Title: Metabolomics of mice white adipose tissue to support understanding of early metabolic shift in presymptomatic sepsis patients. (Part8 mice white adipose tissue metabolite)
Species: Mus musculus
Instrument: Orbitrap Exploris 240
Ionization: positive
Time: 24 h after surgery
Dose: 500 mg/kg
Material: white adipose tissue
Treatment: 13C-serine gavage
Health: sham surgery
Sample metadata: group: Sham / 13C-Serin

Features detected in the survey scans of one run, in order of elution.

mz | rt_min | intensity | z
346.324 | 6.79 | 2.9e5 | 3
622.365 | 6.79 | 2.8e5 | -
733.129 | 6.79 | 2.2e5 | -
913.278 | 6.79 | 2.0e5 | -
402.269 | 6.79 | 1.8e5 | -
732.877 | 6.79 | 1.6e5 | -
518.983 | 6.79 | 1.3e5 | -
117.070 | 6.79 | 9.0e4 | -
193.143 | 6.80 | 5.9e5 | 1
559.292 | 6.80 | 5.0e5 | -
559.493 | 6.80 | 4.2e5 | -
607.345 | 6.80 | 3.5e5 | -
577.974 | 6.80 | 3.1e5 | -
704.359 | 6.80 | 2.2e5 | -
88.022 | 6.80 | 2.2e5 | -
721.210 | 6.80 | 1.6e5 | -
833.433 | 6.80 | 1.4e5 | -
703.565 | 6.80 | 1.4e5 | -
938.475 | 6.80 | 1.3e5 | 3
765.983 | 6.80 | 9.3e4 | -
330.239 | 6.81 | 5.9e5 | -
167.070 | 6.81 | 2.4e5 | -
188.093 | 6.81 | 2.3e5 | -
127.075 | 6.81 | 2.1e5 | -
311.207 | 6.81 | 2.0e5 | -
328.233 | 6.81 | 1.8e5 | -
139.075 | 6.81 | 1.3e5 | -
143.070 | 6.83 | 3.8e5 | -
792.291 | 6.83 | 3.5e5 | -
792.191 | 6.83 | 3.3e5 | -
880.211 | 6.83 | 2.9e5 | -
879.991 | 6.83 | 2.8e5 | -
199.097 | 6.83 | 2.5e5 | -
481.314 | 6.83 | 2.0e5 | -
504.302 | 6.83 | 1.9e5 | -
111.044 | 6.83 | 1.5e5 | -
622.803 | 6.83 | 1.0e5 | -
243.123 | 6.83 | 7.0e4 | -
333.699 | 6.84 | 4.0e5 | -
428.797 | 6.84 | 3.5e5 | -
